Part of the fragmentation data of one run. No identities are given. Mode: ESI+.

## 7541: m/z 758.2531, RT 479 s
STRONG: 70.0666 72.0796 86.1001 169.0864 175.1001 179.8215 281.0538 429.0946 503.1142 754.8256.

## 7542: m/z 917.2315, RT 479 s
STRONG: 611.1539 726.1789 855.2576 899.2223 917.2350. WEAK: 204.0959 211.2489 310.0920 728.3203 885.5278.

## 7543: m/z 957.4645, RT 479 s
STRONG: 168.8671 184.0830 280.2910 331.0470 374.0412 482.8824 520.5306 530.9128 612.2592 913.4296.

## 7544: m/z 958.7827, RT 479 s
STRONG: 184.0830 229.0020 242.2222 260.2833 262.1162 271.0117 397.6804 406.9232 413.0240 953.1107.

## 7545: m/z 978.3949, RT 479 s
STRONG: 978.3931. WEAK: 204.0980 212.8390 242.1981 254.7220 415.1632 451.1793 528.2156 816.3372 960.4050.

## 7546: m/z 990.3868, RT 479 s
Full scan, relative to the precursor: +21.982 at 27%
STRONG: 978.3975 990.3820. WEAK: 85.0924 147.0676 199.0162 200.1281 209.0588 300.1647 633.6235 816.3331.

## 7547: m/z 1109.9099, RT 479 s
STRONG: 1109.9098. WEAK: 248.9946 758.2040 840.3831 976.2842 978.7888 978.9338 990.3997 990.5501 1072.9536.

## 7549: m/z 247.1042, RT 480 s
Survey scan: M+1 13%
STRONG: 136.0653. WEAK: 84.0481 112.0413 119.0438 148.0645 174.0935 176.0628 190.0782.

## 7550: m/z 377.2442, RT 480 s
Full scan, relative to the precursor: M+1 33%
STRONG: 136.0735 377.2443. WEAK: 58.0661 100.0767 101.0830 117.1029 171.1006 187.1080 234.9201 276.8709.

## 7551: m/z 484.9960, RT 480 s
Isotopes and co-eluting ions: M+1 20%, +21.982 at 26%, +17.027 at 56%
STRONG: 97.0311. WEAK: 84.0816 100.0823 122.0651 184.0791 227.0728 351.2605 352.2701 355.0769 356.0892.

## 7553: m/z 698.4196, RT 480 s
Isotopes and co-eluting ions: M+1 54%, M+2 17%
STRONG: 504.2906 698.4241. WEAK: 85.8824 97.0311 184.0734 186.0847 199.0955 213.1322 221.0523 310.1859.

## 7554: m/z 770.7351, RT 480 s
STRONG: 70.0690 71.0689 120.0857 276.1348 449.1992 504.3127 514.9376 515.2725 515.6235 673.1232.

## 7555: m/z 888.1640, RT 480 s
STRONG: 308.1029 712.1251. WEAK: 72.0736 241.9488 270.3042 514.9312 583.0712 632.1348 886.3809 888.1558.

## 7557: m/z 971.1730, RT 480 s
STRONG: 675.7072 676.0470 708.7350 709.0643 755.4240 755.7446 785.1047 785.4316 785.7625 941.0265.

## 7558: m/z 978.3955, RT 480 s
STRONG: 785.1047 785.4277 971.4202 978.3884. WEAK: 528.2122 708.7350 755.4201 755.7600 971.6743 971.7881.

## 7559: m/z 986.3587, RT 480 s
STRONG: 978.4059 986.3479. WEAK: 168.0190 184.0696 186.0828 248.1105 786.0737 816.3128 971.5428 978.5291.

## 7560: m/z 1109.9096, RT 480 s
STRONG: 1109.9142. WEAK: 682.9598 971.3019 971.4289 971.5603 971.6655 974.2825 979.0435 986.3523 986.4891.

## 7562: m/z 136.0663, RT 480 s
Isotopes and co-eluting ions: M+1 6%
STRONG: 119.0377 136.0653. WEAK: 53.0405 55.0280 65.0167 67.0288 91.0570 92.0278 94.0435 109.0125.

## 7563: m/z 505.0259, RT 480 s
STRONG: 67.0311 70.0666 86.0988 119.0392 136.0686 247.0977 375.0719 428.0122. WEAK: 48.9763 49.9568.

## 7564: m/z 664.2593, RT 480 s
STRONG: 136.0686 232.0853 428.0529 524.0763 542.0875. WEAK: 97.0325 120.0857 348.0886 444.1084 535.1989.

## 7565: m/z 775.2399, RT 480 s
STRONG: 136.0702 232.1046 274.1114 355.0928 421.1002 428.0646 484.1524 524.0859 757.2443 775.2402.

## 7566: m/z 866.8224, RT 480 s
STRONG: 44.0514 70.0666 72.0855 84.0430 102.0575 129.1075 274.1138 398.4485 775.0602 775.2324.

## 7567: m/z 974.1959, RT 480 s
STRONG: 785.7744 971.7838 971.9152 972.0466 972.1737. WEAK: 180.0892 709.0681 755.7446 786.4324 971.3807.

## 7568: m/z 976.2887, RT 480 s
STRONG: 974.1685 974.2913 974.4141 974.5326 974.6599 976.2971. WEAK: 341.1697 613.1670 971.9020 974.0500.

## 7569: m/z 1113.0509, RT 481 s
STRONG: 976.4156 976.6660 1113.0533. WEAK: 974.4185 976.1566 976.3058 976.5474 976.7933 976.9163 1110.7758.

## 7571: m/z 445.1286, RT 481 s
STRONG: 112.0546 130.0529 152.0618 153.0634 179.0514 348.0962. WEAK: 69.0504 84.0429 97.0366 102.0304.

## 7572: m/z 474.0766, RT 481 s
STRONG: 97.0573 182.0899 184.0752 376.0903 376.2456 394.1119 474.0807. WEAK: 76.0229 104.1150 137.9949.

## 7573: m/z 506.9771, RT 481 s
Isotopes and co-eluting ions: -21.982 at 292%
STRONG: 97.0338 119.9763 136.0701 184.0790 200.9398 280.9075 329.0348 350.0444 376.9247 408.9892.

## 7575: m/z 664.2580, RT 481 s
STRONG: 136.0652 232.0916 428.0555 524.0759 542.0839. WEAK: 250.1022 406.1690 444.1140 535.2115 664.2627.

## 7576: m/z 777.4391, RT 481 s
STRONG: 44.0486 72.0831 84.0468 101.0773 200.1139 271.1503 316.1245 387.1623 524.0887 709.0563.

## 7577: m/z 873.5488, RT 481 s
STRONG: 873.5567. WEAK: 184.0733 200.1060 653.0349 774.1092 777.4363 781.9492 798.4426 813.4598 815.1201.

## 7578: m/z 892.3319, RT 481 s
STRONG: 501.2870 542.0806 659.4504 873.5359 892.3316. WEAK: 70.9102 86.0987 131.9477 132.9537 136.0488.

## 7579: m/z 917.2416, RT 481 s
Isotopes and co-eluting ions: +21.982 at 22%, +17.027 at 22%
STRONG: 184.0847 576.3911 592.3103 611.1671 613.2013 614.1727 670.5582 770.1572 855.2238 899.2256.

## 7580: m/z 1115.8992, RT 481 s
STRONG: 1115.8956. WEAK: 184.0771 269.1038 280.0931 332.8569 809.1766 855.2321 951.5353 1018.0143 1054.4078.

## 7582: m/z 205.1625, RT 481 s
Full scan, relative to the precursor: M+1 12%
STRONG: 60.0827 71.0535 82.0680 83.0500 84.0816 100.0794 110.0670 128.0763 130.1314. WEAK: 56.0502.

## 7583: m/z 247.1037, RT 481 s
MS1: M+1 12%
STRONG: 136.0652. WEAK: 56.0502 84.0468 119.0407 148.0678.

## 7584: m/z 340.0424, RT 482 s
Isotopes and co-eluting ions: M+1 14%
STRONG: 86.0974 262.9516. WEAK: 60.0816 70.0666 71.0772 136.0685 218.9218 236.9425 280.9711 322.0238.

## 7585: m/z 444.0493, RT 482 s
STRONG: 152.0584. WEAK: 46.0672 86.1000 104.1106 135.0311 136.0668 184.0790 262.9607 364.0759 366.9347.

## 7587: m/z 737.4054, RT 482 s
STRONG: 70.0654 205.2579 227.0705 316.1245 327.7995 330.8677 369.1536 387.1651 388.1612 737.4084.

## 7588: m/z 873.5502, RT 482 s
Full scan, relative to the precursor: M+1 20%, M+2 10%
STRONG: 873.5525. WEAK: 86.0987 184.0790 378.2793 613.2152 677.8528 737.0803 737.3779 855.2444 862.4849.

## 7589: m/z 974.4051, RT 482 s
STRONG: 180.0947 974.4134. WEAK: 972.1598.

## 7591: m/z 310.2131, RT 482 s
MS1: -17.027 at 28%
STRONG: 57.0712 60.9913 76.0254 78.0210 84.0481 114.0615 144.0360 180.0703 198.0894 213.1302.

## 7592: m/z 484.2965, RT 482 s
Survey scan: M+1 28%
STRONG: 484.3008. WEAK: 84.0829 97.0311 112.0576 231.0566 351.2552 369.2619.

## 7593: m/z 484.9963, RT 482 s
STRONG: 97.0297 351.2526 352.2621. WEAK: 84.0816 209.0648 227.0791 241.1886 258.9290 369.2726 370.2726.

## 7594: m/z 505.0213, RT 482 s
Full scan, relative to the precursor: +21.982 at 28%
STRONG: 247.0977 485.3095. WEAK: 52.9198 59.0598 112.0398 136.0669 352.2595 428.0093 484.3039 486.2946.

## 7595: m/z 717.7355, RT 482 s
STRONG: 717.7427. WEAK: 59.0166 81.9713 94.9465 103.9244 118.8844 129.1091 131.1225 711.7162 712.0612.

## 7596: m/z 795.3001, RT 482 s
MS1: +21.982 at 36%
STRONG: 70.0666 184.0772 406.1777 407.2519 554.5663 601.3747 717.7390 718.0741 777.2841 795.3050.

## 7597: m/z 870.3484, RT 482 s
STRONG: 184.0810 200.8523 204.0918 222.1066 226.1335 366.1600 528.2153 546.2083 708.2786 852.3458.

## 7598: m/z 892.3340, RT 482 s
STRONG: 892.3279. WEAK: 70.0666 86.1040 184.0791 196.1655 204.0878 690.2733 698.4129 870.1545 870.4655.

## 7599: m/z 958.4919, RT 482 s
STRONG: 958.4935. WEAK: 203.0412 204.0898 316.1622 402.9976 570.2939 870.8138 890.4314 892.3322 910.0005.

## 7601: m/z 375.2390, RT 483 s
STRONG: 100.0781 375.2379. WEAK: 58.0682 60.0860 84.0842 117.1059 129.1091 169.1027 228.1838 246.1883.

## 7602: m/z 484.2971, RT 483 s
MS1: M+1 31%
STRONG: 484.2977. WEAK: 58.0672 84.0816 112.0532 351.2605 369.2780.

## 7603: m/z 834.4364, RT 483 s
STRONG: 484.2977. WEAK: 57.0723 86.1001 133.0705 222.0312 245.0870 281.0631 351.2499 369.2538 834.4451.

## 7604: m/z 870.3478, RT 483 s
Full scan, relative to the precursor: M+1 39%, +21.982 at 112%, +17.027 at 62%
STRONG: 204.0979 222.1024 366.1600 384.1598 528.2121 708.2711 834.6318 870.3494. WEAK: 325.1284 546.2346.

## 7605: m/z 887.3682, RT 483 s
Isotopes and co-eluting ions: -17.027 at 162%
STRONG: 204.0959 222.1045 384.1625 546.2346 690.2696 708.2711 852.3376 870.3577. WEAK: 86.0988 120.0811.

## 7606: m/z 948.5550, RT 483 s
STRONG: 301.1686 302.1352 316.1248 387.1708 915.4904 915.7328 943.9861 944.2539 944.4871 945.8092.

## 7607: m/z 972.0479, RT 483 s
STRONG: 948.4995 948.7462 949.0059. WEAK: 676.3722 755.7561 756.0884 785.4394 785.7703 804.4507 948.2441.

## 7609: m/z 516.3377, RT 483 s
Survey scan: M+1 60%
STRONG: 516.3359. WEAK: 84.0817 135.0869 139.1681 159.1583 177.8071 181.1092 184.0850 240.1794 439.4889.

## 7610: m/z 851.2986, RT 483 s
STRONG: 851.3049. WEAK: 70.0679 86.0989 107.8871 136.0802 153.8628 155.0785 156.9321 184.0774 661.3765.

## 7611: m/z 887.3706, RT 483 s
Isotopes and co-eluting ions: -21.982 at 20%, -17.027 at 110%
STRONG: 204.0921 222.1047 384.1657 690.2814 708.2869 870.3627. WEAK: 286.9631 315.9277 546.2418 852.3467.

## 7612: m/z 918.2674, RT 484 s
STRONG: 918.2745. WEAK: 70.0667 285.2017 401.0790 477.1772 613.2024 660.1735 789.2220 854.1899 856.2408.

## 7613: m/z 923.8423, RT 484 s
STRONG: 923.8362. WEAK: 86.1002 201.0976 666.6530 738.9027 846.9026 850.0916 918.1254 918.2574 918.5258.

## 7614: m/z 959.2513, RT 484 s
STRONG: 169.0664 171.1155 184.0812 188.8539 200.1163 204.0961 246.0938 923.8533 924.1438 954.5262.

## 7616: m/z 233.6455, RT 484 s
STRONG: 123.0594. WEAK: 45.0344 55.0573 56.0514 78.0359 83.0527 84.0495 111.0469 155.0750 173.0882.

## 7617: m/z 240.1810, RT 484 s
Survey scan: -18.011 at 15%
STRONG: 57.0681 58.0683 67.0369 71.0607 73.0289 82.0083 98.9734 120.9189 123.0609 240.1772.

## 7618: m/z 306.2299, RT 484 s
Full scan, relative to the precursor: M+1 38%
STRONG: 84.0508 86.0976 130.0547 150.0619 184.0755 186.0773. WEAK: 58.0715 60.0828 74.0098 75.0641.

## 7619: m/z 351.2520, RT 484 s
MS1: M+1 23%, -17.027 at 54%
STRONG: 184.0812 333.1909 351.2477. WEAK: 58.0662 63.9492 64.0695 70.0679 75.9997 81.0313 84.0817.

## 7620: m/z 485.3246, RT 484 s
STRONG: 84.0817 352.2546. WEAK: 58.0672 85.0899 97.0312 144.1053 241.1823 351.2530 370.2676 483.8097.

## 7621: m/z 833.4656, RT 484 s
STRONG: 485.3039. WEAK: 84.0830 86.1002 97.0284 170.9207 180.0686 352.2572 370.2865 402.2535 833.4639.

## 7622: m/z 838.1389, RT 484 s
STRONG: 70.0679 86.1002 89.0712 528.2256 545.7656 659.9064 687.9240 711.3609 833.4720 838.1281.

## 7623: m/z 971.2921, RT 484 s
STRONG: 675.7042 708.7283 709.0725 737.7456 755.4285 755.7531 785.1016 785.4442 785.7908 971.2985.

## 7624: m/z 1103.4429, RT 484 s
STRONG: 180.0950. WEAK: 184.0736 338.3025 423.1102 630.6876 709.0613 971.2941 971.4167 971.5525 1083.2168.

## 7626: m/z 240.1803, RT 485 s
STRONG: 58.0682 73.0324 119.0882 226.1080 226.9033 240.1812. WEAK: 41.0495 98.9788 104.9714 124.0417.

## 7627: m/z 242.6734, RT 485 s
STRONG: 58.0661 84.0829 240.1790. WEAK: 67.0563 70.0301 74.0254 88.0421 98.0804 128.1113 195.1550.

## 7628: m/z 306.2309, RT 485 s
STRONG: 84.0829 240.1790 306.2308. WEAK: 58.0671 67.0540 74.0241 88.0435 98.0790 128.1097 195.1609.

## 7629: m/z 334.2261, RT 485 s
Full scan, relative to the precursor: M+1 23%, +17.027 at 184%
STRONG: 147.0828 256.9877 306.2308. WEAK: 70.0654 85.0314 130.0529 136.0685 136.9387 151.1206 184.0866.

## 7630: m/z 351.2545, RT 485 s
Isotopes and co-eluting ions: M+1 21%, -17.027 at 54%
STRONG: 58.0650 58.8914 70.0654 85.0314 97.0255 109.8990 123.0561 128.1113 240.1790 306.2259.

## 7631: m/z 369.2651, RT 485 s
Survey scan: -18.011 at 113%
STRONG: 84.0816 184.0752 185.0719 186.0865 351.2419 369.2644. WEAK: 61.0846 104.1092 181.8132 241.1601.

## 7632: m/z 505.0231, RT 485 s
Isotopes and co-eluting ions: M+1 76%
STRONG: 184.0771 186.0846 247.0997 428.0265. WEAK: 86.1026 86.9733 113.1148 136.0717 141.1060 175.1203.

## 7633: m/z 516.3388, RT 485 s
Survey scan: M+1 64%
STRONG: 516.3350. WEAK: 105.0391 115.8379 191.2424 237.2542 252.0463 283.3483 290.8491 304.0042 319.9969.

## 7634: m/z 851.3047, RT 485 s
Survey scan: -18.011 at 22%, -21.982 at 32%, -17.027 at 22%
STRONG: 851.2953. WEAK: 72.0831 173.1989 261.0250 401.2135 481.2343 516.3350 575.3322 672.4667 689.1694.

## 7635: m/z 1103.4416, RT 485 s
STRONG: 180.0928 1103.4430. WEAK: 134.1133 184.0752 207.8250 219.0508 717.5165 851.3158 1085.5660 1100.0283.

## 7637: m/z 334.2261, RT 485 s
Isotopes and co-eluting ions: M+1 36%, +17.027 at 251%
STRONG: 256.9810 306.2283. WEAK: 46.0653 58.0661 86.0961 98.9858 119.0928 147.0862 178.9536 261.1725.

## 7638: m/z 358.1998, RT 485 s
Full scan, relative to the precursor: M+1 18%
STRONG: 184.0790. WEAK: 86.0987 98.9858 109.0315 125.0031 127.0430 175.1278.

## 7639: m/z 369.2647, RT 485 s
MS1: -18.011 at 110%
STRONG: 104.1078 184.0771 185.0852 186.0885 369.2644. WEAK: 70.0689 84.0829 86.1000 106.1163 223.7621.

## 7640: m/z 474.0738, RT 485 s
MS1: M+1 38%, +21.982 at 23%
STRONG: 182.0881 376.0958 394.1036. WEAK: 97.0532 129.1042 132.0833 184.0866 224.1028 309.0705 369.2644.

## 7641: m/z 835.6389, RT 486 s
STRONG: 70.0666 86.0974 102.0560 148.0661 184.0809 185.1024 200.1080 215.1537 276.1370 300.1255.

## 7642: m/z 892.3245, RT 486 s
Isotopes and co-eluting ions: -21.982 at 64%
STRONG: 70.0654 204.0998 424.1306 447.8596 495.0169 497.7974 503.8422 512.2587 835.4518 841.0343.

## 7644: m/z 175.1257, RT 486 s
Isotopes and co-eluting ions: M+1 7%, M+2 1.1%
STRONG: 70.0677. WEAK: 60.0576 71.0523 72.0830 116.0754 130.1041.

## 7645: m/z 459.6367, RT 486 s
STRONG: 70.0665. WEAK: 60.0565 71.0511 72.0830 84.0429 116.0724 130.0544 179.0532 199.0814 211.0363.

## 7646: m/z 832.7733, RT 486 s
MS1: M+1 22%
STRONG: 70.0677 74.0604 84.0442 86.0974 102.0574 114.0599 120.0840 148.0661 187.0809 355.0898.

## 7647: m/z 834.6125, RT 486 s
STRONG: 70.0689 84.0455 86.1000 102.0560 148.0644 159.0799 187.0789 259.1053 300.1400 413.2206.

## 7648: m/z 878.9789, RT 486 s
STRONG: 70.0654 86.0987 148.0695 187.0770 300.1278 514.2772. WEAK: 44.0486 84.0481 101.0716 102.0602.

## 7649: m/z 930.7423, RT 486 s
STRONG: 70.0665 86.0987 148.0644 187.0828 300.1254 301.1293 347.1711 401.2303 413.2349 514.2676.

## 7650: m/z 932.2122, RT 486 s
STRONG: 70.0654 84.0468 86.0974 102.0545 148.0627 171.0803 187.0770 200.1079 300.1278 413.2063.

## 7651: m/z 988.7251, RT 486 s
STRONG: 187.0789 300.1302 413.2349 414.2182 514.2835. WEAK: 84.0455 86.0622 102.0631 114.0584 120.0825.

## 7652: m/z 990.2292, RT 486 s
STRONG: 70.0677 86.1026 114.0644 148.0661 187.0732 215.1474 300.1351 347.1764 413.2177 514.2580.

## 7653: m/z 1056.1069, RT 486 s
STRONG: 102.0574 259.1053 300.1400 413.2206 514.2772 812.4379 968.4517 988.9615 989.1561 989.4080.

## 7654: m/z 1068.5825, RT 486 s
STRONG: 184.0809 1068.5697. WEAK: 185.0871 543.6653 958.4927 1054.8412 1055.1333 1055.9734 1056.1698 1056.3022.

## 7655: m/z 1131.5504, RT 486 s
STRONG: 187.0770 274.1530 300.1449 859.2767 1055.9004 1062.4363 1068.5559 1127.8092 1128.1301 1129.9576.

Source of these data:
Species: Homo sapiens
Instrument: ABI Sciex 6600 TripleTOF
Study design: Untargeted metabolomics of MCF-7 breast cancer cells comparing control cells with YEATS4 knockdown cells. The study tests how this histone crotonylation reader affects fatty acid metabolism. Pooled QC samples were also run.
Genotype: wild type
Material: breast cancer cells
Strain: MCF-7
Sample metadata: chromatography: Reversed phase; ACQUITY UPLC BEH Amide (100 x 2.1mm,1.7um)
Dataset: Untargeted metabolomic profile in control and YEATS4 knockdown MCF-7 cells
